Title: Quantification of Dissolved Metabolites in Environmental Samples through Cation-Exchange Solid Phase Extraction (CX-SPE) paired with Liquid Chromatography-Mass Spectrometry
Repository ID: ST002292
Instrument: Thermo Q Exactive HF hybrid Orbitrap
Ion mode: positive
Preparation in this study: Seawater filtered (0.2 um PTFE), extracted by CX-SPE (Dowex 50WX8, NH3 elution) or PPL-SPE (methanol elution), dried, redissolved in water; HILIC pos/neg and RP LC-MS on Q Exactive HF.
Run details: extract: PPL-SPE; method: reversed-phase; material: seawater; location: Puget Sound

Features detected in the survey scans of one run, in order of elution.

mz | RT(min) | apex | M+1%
564.430 | 14.16 | 1.1e5 | 31
188.564 | 14.17 | 1.8e5 | -
91.030 | 14.17 | 1.3e5 | -
91.030 | 14.22 | 1.4e5 | -
519.140 | 14.26 | 7.9e4 | 33
411.363 | 14.32 | 6.6e4 | 29
188.564 | 14.35 | 1.6e5 | -
91.030 | 14.36 | 1.6e5 | -
698.500 | 14.38 | 6.8e4 | 43
559.518 | 14.41 | 2.5e5 | 39
582.594 | 14.41 | 1.8e5 | 35
538.540 | 14.43 | 4.6e5 | 23
139.988 | 14.43 | 1.7e5 | -
216.940 | 14.43 | 1.2e5 | -
132.531 | 14.44 | 1.8e5 | -
91.030 | 14.45 | 1.4e5 | -
95.050 | 14.46 | 9.2e4 | -
91.030 | 14.49 | 1.4e5 | -
850.252 | 14.53 | 1.4e5 | 73
207.018 | 14.59 | 6.6e4 | -
91.030 | 14.60 | 1.4e5 | -
316.155 | 14.60 | 7.8e4 | -
614.519 | 14.61 | 4.8e5 | 39
318.210 | 14.61 | 2.9e5 | 45
553.370 | 14.62 | 1.5e5 | 33
188.564 | 14.62 | 1.3e5 | -
91.030 | 14.66 | 1.5e5 | -
131.534 | 14.69 | 4.1e5 | -
91.030 | 14.74 | 1.3e5 | -
181.015 | 14.74 | 1.2e5 | -
587.550 | 14.78 | 2.2e5 | 35
610.626 | 14.78 | 1.3e5 | 43
210.205 | 14.79 | 7.2e4 | -
91.030 | 14.83 | 1.4e5 | -
685.437 | 14.87 | 1.9e5 | 53
91.030 | 14.87 | 1.3e5 | -
94.546 | 14.87 | 7.1e4 | -
141.984 | 14.87 | 6.8e4 | -
762.560 | 14.88 | 2.7e5 | 51
214.943 | 14.91 | 1.8e5 | -
110.522 | 14.93 | 1.4e5 | -
91.030 | 14.93 | 1.4e5 | -
233.872 | 15.02 | 1.1e5 | -
91.030 | 15.04 | 1.4e5 | -
91.030 | 15.08 | 1.4e5 | -
593.599 | 15.10 | 1.8e5 | 47
231.875 | 15.10 | 1.1e5 | -
684.204 | 15.12 | 4.1e5 | 57
110.522 | 15.12 | 1.2e5 | -
679.432 | 15.16 | 1.7e5 | 44
317.212 | 15.16 | 8.6e4 | 18
541.539 | 15.22 | 3.2e5 | -
91.030 | 15.23 | 1.4e5 | -
110.522 | 15.23 | 1.1e5 | -
91.030 | 15.27 | 1.2e5 | -
647.460 | 15.29 | 4.8e5 | 45
291.831 | 15.32 | 6.9e4 | -
91.030 | 15.39 | 1.2e5 | -
110.522 | 15.41 | 9.9e4 | -
91.030 | 15.43 | 1.2e5 | -
110.522 | 15.46 | 8.7e4 | -
758.223 | 15.50 | 2.3e5 | 66
91.030 | 15.56 | 1.2e5 | -
110.522 | 15.61 | 7.1e4 | -
101.116 | 15.65 | 3.4e5 | -
152.107 | 15.69 | 2.5e5 | -
110.522 | 15.69 | 7.5e4 | -
107.050 | 15.69 | 4.5e5 | -
210.113 | 15.69 | 1.2e5 | -
358.980 | 15.70 | 6.5e4 | -
569.571 | 15.73 | 1.0e5 | -
110.522 | 15.74 | 7.0e4 | -
568.567 | 15.74 | 2.8e5 | -
110.522 | 15.79 | 7.8e4 | -
264.160 | 15.80 | 1.3e5 | -
832.242 | 15.85 | 1.3e5 | 80
110.060 | 15.87 | 1.4e5 | -
268.064 | 15.89 | 6.5e4 | -
209.108 | 15.91 | 1.6e5 | -
206.154 | 16.05 | 2.8e5 | -
407.051 | 16.14 | 6.8e4 | -
155.154 | 16.15 | 2.9e5 | -
104.107 | 16.18 | 7.1e4 | -
596.599 | 16.29 | 6.7e4 | 43
132.102 | 16.32 | 2.3e5 | -
132.048 | 16.35 | 1.4e5 | -
181.012 | 16.40 | 9.2e4 | -
415.212 | 16.70 | 1.1e5 | -
223.989 | 16.74 | 2.1e5 | -
824.771 | 16.74 | 1.1e5 | -
284.041 | 16.81 | 9.1e4 | -
162.907 | 16.84 | 1.0e5 | -
203.934 | 16.88 | 7.0e4 | -
233.201 | 16.88 | 1.2e5 | -
187.127 | 16.99 | 3.0e5 | -
852.802 | 17.01 | 8.8e4 | -
229.069 | 17.02 | 2.4e5 | -
283.135 | 17.26 | 7.4e4 | -
228.084 | 17.30 | 1.8e5 | -
214.180 | 17.32 | 1.0e5 | -
250.178 | 17.36 | 1.3e5 | -
260.150 | 17.37 | 3.4e5 | -
210.113 | 17.37 | 7.2e4 | -
432.239 | 17.65 | 1.1e5 | -
122.097 | 17.82 | 3.8e5 | -
233.111 | 17.87 | 1.0e5 | -
395.241 | 17.87 | 9.3e4 | -
392.134 | 17.87 | 7.4e4 | -
365.230 | 17.88 | 8.8e4 | 23
397.090 | 17.89 | 1.0e5 | 23
241.173 | 17.89 | 9.1e4 | -
437.215 | 17.89 | 7.9e4 | -
437.194 | 17.89 | 6.7e4 | 25
432.260 | 17.90 | 7.5e4 | -
146.980 | 17.91 | 2.6e5 | -
108.081 | 17.93 | 2.2e5 | -
94.066 | 17.94 | 4.6e5 | -
214.123 | 17.94 | 7.6e4 | -
455.095 | 17.94 | 7.2e4 | -
200.147 | 17.95 | 1.4e5 | -
137.107 | 17.96 | 3.6e5 | -
101.108 | 17.96 | 1.9e5 | -
258.147 | 17.96 | 1.7e5 | -
114.092 | 17.97 | 4.3e5 | -
195.124 | 17.97 | 2.0e5 | -
173.082 | 17.98 | 2.3e5 | -
